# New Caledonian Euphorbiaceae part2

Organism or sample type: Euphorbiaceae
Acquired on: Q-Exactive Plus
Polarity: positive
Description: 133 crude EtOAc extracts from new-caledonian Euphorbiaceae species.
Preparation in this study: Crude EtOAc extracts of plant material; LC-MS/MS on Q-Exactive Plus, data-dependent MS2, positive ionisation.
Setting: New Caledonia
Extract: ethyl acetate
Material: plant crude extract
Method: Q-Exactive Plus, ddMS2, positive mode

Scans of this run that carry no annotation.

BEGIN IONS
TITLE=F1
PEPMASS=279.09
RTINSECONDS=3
149.0231 999
64.7079 436
279.0931 285
72.5828 60
86.3404 56
88.7040 51
104.2430 48
102.4785 46
END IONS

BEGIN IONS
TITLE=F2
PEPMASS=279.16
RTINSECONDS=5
149.0233 999
93.8641 60
148.9419 55
192.1996 54
END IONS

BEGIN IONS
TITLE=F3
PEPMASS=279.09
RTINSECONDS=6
149.0234 999
64.0775 639
279.0933 265
219.0572 87
162.1362 49
67.9828 48
232.0683 45
END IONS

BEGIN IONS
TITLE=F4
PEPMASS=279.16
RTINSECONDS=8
149.0233 999
259.8550 49
80.0914 49
END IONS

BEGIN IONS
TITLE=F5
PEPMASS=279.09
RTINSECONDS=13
149.0233 999
279.0937 110
214.7694 45
145.8973 44
END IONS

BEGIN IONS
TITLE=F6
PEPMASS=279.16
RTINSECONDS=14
149.0234 999
105.9853 50
205.1871 48
183.0213 43
END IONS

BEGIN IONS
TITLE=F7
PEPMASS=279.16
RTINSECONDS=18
149.0234 999
137.9145 41
END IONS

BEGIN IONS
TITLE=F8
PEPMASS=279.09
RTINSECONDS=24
149.0231 999
279.0925 234
219.0578 56
53.0023 51
272.8143 47
75.0348 42
157.1018 41
END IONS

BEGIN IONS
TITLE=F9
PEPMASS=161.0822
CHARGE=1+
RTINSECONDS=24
161.0820 999
120.0558 876
93.0452 833
68.0500 288
121.0636 257
96.0448 238
119.0607 236
134.0716 188
95.0608 104
69.0454 90
92.0500 77
107.0609 60
79.0295 59
105.0701 58
END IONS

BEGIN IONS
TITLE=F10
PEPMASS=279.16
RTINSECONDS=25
149.0233 999
256.0267 75
197.0327 65
71.0863 61
END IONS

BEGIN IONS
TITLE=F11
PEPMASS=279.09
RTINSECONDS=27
149.0235 999
279.0938 324
57.0709 52
154.1680 51
194.7991 45
END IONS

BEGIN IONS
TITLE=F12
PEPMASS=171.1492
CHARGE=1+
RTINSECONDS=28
89.0715 999
72.0450 780
171.1494 620
83.0859 214
119.1385 63
END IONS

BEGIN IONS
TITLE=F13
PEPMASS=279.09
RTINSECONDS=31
149.0234 999
279.0924 213
57.0704 90
102.0079 46
END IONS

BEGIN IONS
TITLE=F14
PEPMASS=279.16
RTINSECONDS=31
149.0233 999
57.0706 72
237.9663 57
END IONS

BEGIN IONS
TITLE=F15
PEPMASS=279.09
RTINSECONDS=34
149.0233 999
279.0932 311
64.5715 298
64.5670 77
65.7723 63
64.1495 55
115.4441 51
140.3306 50
128.9080 47
99.7868 45
END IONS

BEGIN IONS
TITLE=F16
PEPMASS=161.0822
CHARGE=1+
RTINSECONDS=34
161.0823 999
93.0451 687
120.0558 618
68.0500 389
121.0638 266
96.0445 260
95.0609 127
134.0714 119
69.0453 98
79.0295 96
119.0608 85
54.0346 77
105.0702 72
110.0602 62
END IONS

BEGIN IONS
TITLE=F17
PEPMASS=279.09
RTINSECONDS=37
149.0232 999
279.0936 237
71.0859 57
138.1285 43
249.8230 42
END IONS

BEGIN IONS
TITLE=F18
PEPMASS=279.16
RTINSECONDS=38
149.0233 999
71.0861 50
255.1790 42
END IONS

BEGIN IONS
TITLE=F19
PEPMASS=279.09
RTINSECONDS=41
149.0232 999
279.0925 276
224.7948 62
114.1413 57
161.0410 54
152.8987 53
153.0463 49
140.8694 46
160.9854 45
162.0797 44
END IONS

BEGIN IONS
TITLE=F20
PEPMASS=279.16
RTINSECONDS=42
149.0236 999
219.0568 73
71.0860 62
152.1515 53
END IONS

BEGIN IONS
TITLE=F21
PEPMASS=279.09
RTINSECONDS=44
149.0234 999
57.0706 65
145.0581 45
54.9619 44
END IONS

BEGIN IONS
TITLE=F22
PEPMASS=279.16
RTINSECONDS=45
149.0235 999
65.3801 256
142.4305 53
53.2811 51
235.8905 51
57.4691 50
53.1847 50
57.4460 49
85.7225 49
251.4301 48
58.1298 47
90.7257 47
78.4880 46
51.3439 45
END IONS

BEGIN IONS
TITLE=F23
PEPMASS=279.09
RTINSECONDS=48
149.0235 999
64.9843 349
279.0938 284
57.0707 55
127.1294 49
END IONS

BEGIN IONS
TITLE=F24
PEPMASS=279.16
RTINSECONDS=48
149.0233 999
65.7727 113
65.7697 103
65.7636 77
116.6530 71
136.7392 66
99.2943 61
103.8156 60
57.0959 59
93.9541 58
82.4872 52
END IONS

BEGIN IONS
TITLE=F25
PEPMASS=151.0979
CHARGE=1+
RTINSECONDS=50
151.0975 999
111.0793 802
67.0297 522
110.0715 488
68.0330 373
69.0453 180
134.0710 164
68.0499 140
135.1043 130
124.0869 129
109.0761 121
83.0608 93
68.0266 86
93.0702 81
END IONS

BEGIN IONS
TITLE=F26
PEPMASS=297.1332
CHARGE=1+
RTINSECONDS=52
205.0858 999
163.0388 935
161.0596 590
149.0960 460
221.1172 403
187.1116 374
233.1170 318
109.0650 302
161.0960 297
279.1223 294
215.1063 274
179.0704 264
177.0912 260
147.0807 255
END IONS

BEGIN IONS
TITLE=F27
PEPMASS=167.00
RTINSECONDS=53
157.0109 999
134.9198 649
142.9669 604
79.0217 436
61.0113 271
139.0001 172
152.9302 169
141.0161 162
78.0139 159
143.9670 158
150.9510 125
116.9093 114
115.9645 106
90.9481 102
END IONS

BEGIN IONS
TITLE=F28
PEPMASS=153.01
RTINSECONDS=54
123.0084 999
109.0111 730
79.0217 462
101.0137 462
111.9686 245
61.0113 223
148.9770 163
141.0159 159
71.9299 152
114.0029 147
63.0072 137
130.9665 135
70.9424 128
72.9377 127
END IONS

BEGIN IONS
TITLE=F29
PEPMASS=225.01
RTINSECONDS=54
62.0191 999
165.0065 706
137.0116 216
71.9298 169
61.0113 136
90.9480 113
118.9250 112
72.9377 95
146.9959 94
183.0165 92
55.9351 89
155.0221 82
150.9510 81
134.9564 63
END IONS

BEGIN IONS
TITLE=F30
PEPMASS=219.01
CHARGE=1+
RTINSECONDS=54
159.0064 999
157.0109 602
192.9620 527
134.9562 473
150.9510 401
61.0114 279
152.9669 199
158.0146 127
219.0099 110
178.9454 108
168.9614 83
174.9514 81
200.9993 70
196.9568 58
END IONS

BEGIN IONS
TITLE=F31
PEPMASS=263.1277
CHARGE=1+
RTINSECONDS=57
165.0546 999
217.1220 765
131.0856 690
171.1164 553
199.1115 469
143.0852 363
189.1274 328
159.0800 282
149.0962 271
147.0438 240
159.1167 239
99.0807 234
263.1278 232
175.1117 219
END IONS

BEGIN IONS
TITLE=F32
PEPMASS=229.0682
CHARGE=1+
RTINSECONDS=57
150.9511 999
61.0113 885
168.9619 289
173.0960 117
229.0677 104
167.0031 95
201.0906 70
51.9609 59
63.9617 56
74.0319 51
END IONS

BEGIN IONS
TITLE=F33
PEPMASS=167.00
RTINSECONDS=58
157.0109 999
134.9197 552
142.9669 509
79.0217 322
61.0113 253
139.0002 188
152.9302 141
141.0160 135
143.9669 117
116.9093 112
78.0140 95
90.9482 93
62.9906 74
120.0808 70
END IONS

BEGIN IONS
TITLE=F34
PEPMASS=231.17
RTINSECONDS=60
114.0915 999
85.9801 210
131.1179 178
213.1597 101
214.1441 60
55.0549 43
101.0602 40
END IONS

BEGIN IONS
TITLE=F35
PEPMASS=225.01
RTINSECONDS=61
62.0191 999
165.0066 951
137.0117 274
146.9959 158
71.9299 155
90.9482 147
61.0113 142
55.9351 130
183.0171 116
118.9249 108
155.0223 98
72.9378 89
134.9565 86
166.0081 81
END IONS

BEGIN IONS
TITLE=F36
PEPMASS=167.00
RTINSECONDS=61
157.0109 999
134.9197 452
142.9668 415
61.0113 261
79.0217 260
139.0000 182
141.0160 162
143.9671 118
152.9304 113
116.9093 81
90.9480 74
78.0139 73
120.0811 61
88.9528 60
END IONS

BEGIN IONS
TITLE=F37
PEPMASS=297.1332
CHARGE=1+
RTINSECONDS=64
149.0960 999
215.1064 760
187.1118 623
233.1170 543
159.1167 493
145.1009 392
261.1119 361
121.1011 280
131.0856 253
121.0647 244
297.1337 241
236.9838 232
173.0957 229
205.1221 205
END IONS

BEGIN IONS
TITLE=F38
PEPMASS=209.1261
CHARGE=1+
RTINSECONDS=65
209.1258 999
203.9381 740
185.9276 284
185.9639 219
64.9652 147
81.0702 130
134.9198 119
184.9693 112
186.9278 105
167.9541 54
61.0112 44
145.0681 36
149.0593 34
END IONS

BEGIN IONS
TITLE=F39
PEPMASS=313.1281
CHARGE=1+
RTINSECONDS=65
165.0909 999
203.1067 544
231.1016 449
161.0962 404
137.0597 384
210.0885 361
185.0956 293
191.0703 288
211.0960 260
175.1117 255
249.1117 240
213.0910 200
209.0811 197
163.0753 189
END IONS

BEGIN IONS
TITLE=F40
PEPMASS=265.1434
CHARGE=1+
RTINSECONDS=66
157.1011 999
143.0854 920
185.1323 785
173.1323 727
201.1272 556
161.0960 486
95.0859 420
142.9504 372
105.0702 328
145.1010 327
107.0859 320
161.1319 303
119.0857 297
247.1331 243
END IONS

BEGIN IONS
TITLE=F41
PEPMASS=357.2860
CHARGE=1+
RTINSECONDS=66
227.1752 999
114.0915 918
244.2018 534
357.2857 447
131.1179 330
340.2589 322
209.1647 219
96.0811 150
339.2749 133
322.2486 117
226.1911 91
228.1789 51
113.1076 49
END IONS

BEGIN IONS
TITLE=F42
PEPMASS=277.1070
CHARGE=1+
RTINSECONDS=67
203.1066 999
213.0907 963
185.0961 956
231.1014 954
137.0601 707
97.0653 630
157.1012 625
175.1113 619
95.0495 590
277.1071 587
187.1113 552
123.0444 440
135.0441 430
161.0965 422
END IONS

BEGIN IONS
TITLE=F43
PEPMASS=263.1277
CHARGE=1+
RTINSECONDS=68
143.0856 999
145.1011 519
171.1168 308
199.1115 251
128.0623 171
131.0856 165
187.0753 159
217.1223 154
161.0964 141
173.1325 141
105.0702 137
159.0804 135
245.1167 119
189.1272 109
END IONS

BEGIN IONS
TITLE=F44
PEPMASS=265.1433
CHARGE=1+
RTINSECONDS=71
157.1012 999
143.0855 838
185.1324 817
173.1324 647
201.1273 509
161.0959 434
95.0859 373
145.1010 317
107.0858 295
119.0858 295
247.1328 288
161.1322 274
142.9504 241
159.1168 241
END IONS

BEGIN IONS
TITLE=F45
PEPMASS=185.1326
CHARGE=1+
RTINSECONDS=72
157.1011 999
143.0855 669
185.1324 653
170.1089 219
129.0699 167
142.0777 123
156.0933 109
158.1047 71
128.0624 46
END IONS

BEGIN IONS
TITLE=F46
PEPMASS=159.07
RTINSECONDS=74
128.9508 999
55.9351 839
135.9453 502
125.0026 449
106.9922 421
146.9613 296
90.9481 195
153.9557 185
72.9377 164
107.9507 162
97.0079 156
88.9689 137
57.0342 130
114.9717 115
END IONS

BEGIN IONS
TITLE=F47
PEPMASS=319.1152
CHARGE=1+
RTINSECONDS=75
319.1126 999
61.0111 57
245.8070 56
141.1303 53
80.8883 48
END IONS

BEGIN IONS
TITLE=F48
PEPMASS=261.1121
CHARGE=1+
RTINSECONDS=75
95.0495 999
121.0649 657
187.1120 635
215.1069 600
123.0444 561
67.0548 488
93.0701 400
111.0810 347
173.0962 341
159.1170 308
147.0806 279
151.0388 264
131.0856 247
139.0754 239
END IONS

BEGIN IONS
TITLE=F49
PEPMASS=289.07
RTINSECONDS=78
123.0443 999
163.0390 385
139.0390 291
245.0444 80
205.0495 70
151.0390 51
187.0390 51
145.0285 41
END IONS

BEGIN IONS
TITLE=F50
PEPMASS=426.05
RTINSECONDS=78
246.9927 999
343.9979 799
237.9558 576
223.9765 488
314.9951 244
241.9870 236
163.0391 227
259.0594 164
316.0017 129
345.0005 98
139.0388 85
289.0702 80
229.0496 73
217.9893 62
END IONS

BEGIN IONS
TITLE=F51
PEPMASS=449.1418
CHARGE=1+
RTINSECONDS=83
449.1408 999
63.8932 124
153.0182 56
63.8895 42
417.1138 15
405.1517 11
387.1391 10
147.8197 9
104.0542 9
126.9775 7
END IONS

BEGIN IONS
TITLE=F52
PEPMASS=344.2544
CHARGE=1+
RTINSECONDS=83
114.0916 999
227.1753 324
131.1180 194
326.2434 146
228.1594 139
327.2269 122
244.2020 118
96.0811 62
END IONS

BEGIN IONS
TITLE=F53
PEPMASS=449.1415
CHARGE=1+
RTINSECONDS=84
449.1413 999
63.8943 318
153.0184 205
63.8981 165
261.0778 37
267.7116 31
236.2261 31
302.0018 28
108.9472 27
END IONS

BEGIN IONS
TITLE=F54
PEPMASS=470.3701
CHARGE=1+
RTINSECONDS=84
114.0916 999
227.1753 810
357.2857 424
244.2018 423
209.1648 399
470.3699 369
340.2590 356
322.2487 324
453.3437 214
96.0812 196
131.1179 182
452.3591 179
226.1913 171
228.1594 132
END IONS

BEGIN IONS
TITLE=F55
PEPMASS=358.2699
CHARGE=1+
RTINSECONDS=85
114.0915 999
228.1592 682
227.1752 381
245.1857 330
358.2697 195
341.2424 180
340.2592 139
132.1019 132
96.0812 124
209.1646 110
322.2480 53
END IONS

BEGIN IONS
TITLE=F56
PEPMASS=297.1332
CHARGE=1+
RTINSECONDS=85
233.1170 999
187.1116 972
215.1065 698
145.1012 599
173.0959 393
175.0753 368
171.1167 338
159.1167 166
261.1125 110
191.1062 100
205.1222 98
217.1224 89
131.0854 84
153.0180 73
END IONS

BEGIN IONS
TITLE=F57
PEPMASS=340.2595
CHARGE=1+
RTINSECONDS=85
209.1647 999
114.0916 959
96.0811 770
340.2586 594
227.1751 489
113.1076 326
322.2487 320
69.0704 149
228.1588 105
226.1913 103
210.1679 53
115.0758 43
END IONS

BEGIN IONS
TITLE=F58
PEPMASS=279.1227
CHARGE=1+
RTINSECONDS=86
187.1117 999
145.1012 653
233.1172 514
215.1065 386
173.0961 374
159.1169 352
175.0754 348
279.1225 147
171.1166 118
149.0237 118
131.0854 116
147.0807 72
191.1066 68
143.0856 68
END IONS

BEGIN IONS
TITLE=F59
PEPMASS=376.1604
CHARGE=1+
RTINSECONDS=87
295.1174 999
145.0496 908
155.0701 606
207.1014 447
137.0597 302
263.0911 285
189.0909 241
217.0858 225
109.0652 211
235.0961 188
165.0545 168
175.0752 159
193.0861 145
181.1219 144
END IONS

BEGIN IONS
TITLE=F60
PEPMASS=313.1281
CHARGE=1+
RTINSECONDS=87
219.1016 999
163.0753 939
191.1068 839
180.1146 721
189.0910 718
145.1013 636
173.0962 614
217.0859 553
179.1067 549
163.1118 498
149.0964 472
207.1018 410
161.0961 373
191.0704 356
END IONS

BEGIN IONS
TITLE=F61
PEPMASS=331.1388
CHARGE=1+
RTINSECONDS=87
145.0496 999
207.1016 607
109.0651 496
175.0754 420
189.0909 410
137.0598 362
165.0546 353
217.0865 353
151.1116 315
149.0966 299
155.0705 298
165.0913 264
193.0860 255
147.0804 251
END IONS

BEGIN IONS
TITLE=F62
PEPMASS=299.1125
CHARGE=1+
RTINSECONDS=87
299.1125 999
109.0651 684
137.0598 601
145.0496 562
155.0703 423
127.0391 231
81.0704 226
178.0991 192
189.0910 159
235.0968 153
111.0443 150
95.0497 140
217.0856 140
127.0755 123
END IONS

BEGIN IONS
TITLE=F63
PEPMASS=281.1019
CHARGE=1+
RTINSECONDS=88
153.0182 999
137.0597 850
81.0340 654
109.0651 521
217.0860 427
193.0860 415
221.0809 396
189.0910 350
263.0911 343
127.0390 340
235.0962 333
165.0912 282
149.0961 252
139.0389 247
END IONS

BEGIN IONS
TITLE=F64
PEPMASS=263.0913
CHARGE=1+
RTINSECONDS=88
175.0754 999
148.0884 557
147.0805 395
161.0961 260
193.0858 231
189.0912 221
119.0859 219
217.0858 172
145.1014 158
149.0962 131
171.0807 131
133.0651 123
173.0964 114
177.0910 110
END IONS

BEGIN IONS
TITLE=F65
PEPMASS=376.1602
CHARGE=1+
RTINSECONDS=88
145.0496 999
295.1176 865
155.0703 621
207.1016 384
217.0859 301
137.0598 280
296.1207 249
263.0913 239
109.0652 239
189.0910 211
175.0754 194
235.0963 187
165.0545 183
151.1117 166
END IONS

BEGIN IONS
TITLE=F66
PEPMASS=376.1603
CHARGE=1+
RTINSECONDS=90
295.1176 999
145.0494 766
155.0702 441
207.1019 344
137.0594 296
175.0756 221
109.0651 216
165.0545 190
235.0967 185
217.0858 183
189.0913 161
263.0921 126
288.0984 90
319.1352 86
END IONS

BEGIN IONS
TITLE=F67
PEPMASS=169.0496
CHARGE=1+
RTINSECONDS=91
141.0546 999
169.0495 374
109.0287 280
111.0443 229
126.0312 189
93.0339 160
125.0599 99
65.0392 73
134.9199 66
81.0340 61
151.0391 48
END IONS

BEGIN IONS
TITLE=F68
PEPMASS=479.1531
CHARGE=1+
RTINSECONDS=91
479.1524 999
461.1423 783
64.0794 474
371.1098 398
185.0420 363
64.0832 278
433.1449 124
153.0175 111
417.1580 86
462.1431 82
82.0951 59
205.0470 55
53.0427 46
END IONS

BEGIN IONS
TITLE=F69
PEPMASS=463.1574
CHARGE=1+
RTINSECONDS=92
205.0469 999
236.0647 151
266.0764 131
463.1593 104
206.0498 61
END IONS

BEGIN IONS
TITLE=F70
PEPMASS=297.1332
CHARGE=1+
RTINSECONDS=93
215.1065 999
187.1116 658
171.1167 530
233.1171 523
159.1167 404
297.1334 336
261.1119 268
169.1012 198
279.1231 187
153.0183 177
143.0856 171
205.1226 171
145.1013 163
243.1015 138
END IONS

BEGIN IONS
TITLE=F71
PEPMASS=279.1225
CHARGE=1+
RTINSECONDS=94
215.1064 999
279.1219 950
187.1115 605
171.1168 542
159.1165 412
149.0234 408
233.1166 404
261.1120 382
109.0651 367
81.0704 319
119.0492 317
243.1018 268
197.0961 224
143.0855 207
END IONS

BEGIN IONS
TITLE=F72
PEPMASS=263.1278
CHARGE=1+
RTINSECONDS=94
199.1117 999
171.1167 755
217.1222 742
97.0652 557
131.0854 511
64.0878 493
121.0284 491
175.0753 488
107.0858 451
121.0649 429
95.0495 410
119.0856 399
189.1272 384
159.0806 377
END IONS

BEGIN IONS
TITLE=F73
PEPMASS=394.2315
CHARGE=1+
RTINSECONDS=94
394.2310 999
266.1835 288
267.1870 15
377.2053 14
376.2187 14
END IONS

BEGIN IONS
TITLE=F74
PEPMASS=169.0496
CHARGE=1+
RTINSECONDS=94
141.0545 999
169.0494 384
109.0286 297
126.0312 173
134.9197 62
81.0339 58
63.9277 45
124.1120 45
END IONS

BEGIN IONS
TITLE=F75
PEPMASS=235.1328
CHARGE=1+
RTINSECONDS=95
159.0804 999
173.0596 934
107.0859 545
145.0645 542
217.1220 488
95.0495 441
175.1118 370
83.0495 335
157.0648 324
147.0805 307
171.1167 293
189.1276 291
157.1016 283
199.1117 278
END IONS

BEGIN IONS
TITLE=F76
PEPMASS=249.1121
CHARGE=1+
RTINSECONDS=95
249.1119 999
159.0804 755
187.0754 543
131.0857 413
231.1015 371
204.0780 328
189.0908 323
161.0961 307
163.0753 283
69.0704 241
133.0647 218
157.0648 187
171.0804 182
135.0806 182
END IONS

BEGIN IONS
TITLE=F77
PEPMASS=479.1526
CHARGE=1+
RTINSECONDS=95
479.1523 999
461.1411 790
371.1099 383
63.9685 273
185.0427 135
433.1463 126
417.1138 101
417.1553 98
462.1451 92
419.1328 78
317.1002 44
END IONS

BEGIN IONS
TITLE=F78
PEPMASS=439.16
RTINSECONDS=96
375.1071 999
111.0444 878
69.0340 693
191.1064 542
149.0594 516
177.0546 494
189.0546 352
135.0440 343
123.0442 343
161.0598 335
59.0498 323
211.1122 320
83.0496 318
219.0652 309
END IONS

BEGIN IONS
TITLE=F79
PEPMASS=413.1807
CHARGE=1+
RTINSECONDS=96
193.0857 999
109.0650 897
135.0805 886
149.0962 821
163.0754 795
191.0701 759
223.0959 734
147.0803 697
97.0651 696
127.0388 672
207.1014 627
175.0751 612
69.0704 541
271.1331 519
END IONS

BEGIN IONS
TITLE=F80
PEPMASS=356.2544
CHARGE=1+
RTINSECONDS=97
114.0915 999
208.1331 192
227.1752 131
85.0653 119
131.1179 100
113.0599 87
96.0811 67
244.2016 51
190.1225 47
END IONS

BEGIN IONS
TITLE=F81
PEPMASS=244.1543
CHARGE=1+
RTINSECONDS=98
114.0915 999
85.0653 740
113.0599 458
132.1020 175
END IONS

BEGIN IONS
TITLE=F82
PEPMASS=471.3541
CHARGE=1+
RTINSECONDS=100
114.0915 999
228.1592 769
227.1752 567
358.2696 526
245.1858 501
471.3536 445
341.2424 422
209.1647 408
453.3433 325
322.2486 297
340.2592 286
96.0811 249
454.3306 129
132.1020 124
END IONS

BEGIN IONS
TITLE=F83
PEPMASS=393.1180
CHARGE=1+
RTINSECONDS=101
95.0496 999
185.0961 707
147.0439 560
213.0908 476
67.0548 423
173.0961 415
137.0596 386
169.1012 384
187.0754 315
187.1115 304
148.0521 283
163.0386 264
123.0442 263
171.0804 258
END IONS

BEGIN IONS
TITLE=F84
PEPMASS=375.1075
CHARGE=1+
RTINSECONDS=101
123.0442 999
95.0495 966
185.0960 681
67.0549 513
213.0909 475
173.0960 365
157.1012 343
147.0441 337
171.0804 329
193.0494 298
187.0752 277
231.1013 277
201.0910 274
137.0598 273
END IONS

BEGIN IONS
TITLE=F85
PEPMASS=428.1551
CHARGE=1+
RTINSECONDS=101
95.0496 999
123.0441 810
185.0961 807
137.0598 639
375.1069 633
213.0904 608
157.1012 553
201.0914 421
187.0751 407
231.1015 394
173.0962 392
239.0538 373
147.0439 350
197.0957 342
END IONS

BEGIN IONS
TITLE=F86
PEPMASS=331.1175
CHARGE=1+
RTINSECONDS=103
173.0959 999
216.1141 868
187.1117 591
215.1064 552
173.0597 490
198.1037 458
201.0909 415
159.0803 370
197.0958 358
145.1012 330
158.0725 301
63.9965 298
159.1168 279
174.0673 260
END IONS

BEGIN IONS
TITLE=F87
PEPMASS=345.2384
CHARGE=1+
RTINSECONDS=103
114.0915 999
228.1592 596
327.2273 217
132.1019 156
245.1858 148
227.1751 79
96.0812 73
END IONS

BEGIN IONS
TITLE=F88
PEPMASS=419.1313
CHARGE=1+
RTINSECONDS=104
419.1310 999
63.9482 438
58.9686 26
66.0653 23
END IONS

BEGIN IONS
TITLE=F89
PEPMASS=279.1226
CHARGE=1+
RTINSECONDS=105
159.1167 999
187.1116 870
215.1064 604
237.0754 447
219.1011 433
173.0958 406
145.1011 373
149.0232 326
175.1115 306
279.1226 306
171.1164 291
197.0958 289
233.1168 273
119.0857 267
END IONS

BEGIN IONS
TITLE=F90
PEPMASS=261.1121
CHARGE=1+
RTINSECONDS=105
123.0805 999
199.1116 581
219.1014 449
171.1167 430
95.0494 319
156.0930 228
215.1058 225
201.0909 209
187.1115 180
261.1093 178
143.0850 168
217.1225 132
159.1164 127
197.0964 127
END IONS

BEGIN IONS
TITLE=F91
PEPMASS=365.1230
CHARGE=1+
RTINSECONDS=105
211.0598 999
193.0494 764
165.0544 612
137.0595 303
365.1233 267
95.0497 219
177.0544 198
255.1012 190
149.0597 173
109.0650 162
83.0134 155
195.0650 149
205.0497 135
223.0600 128
END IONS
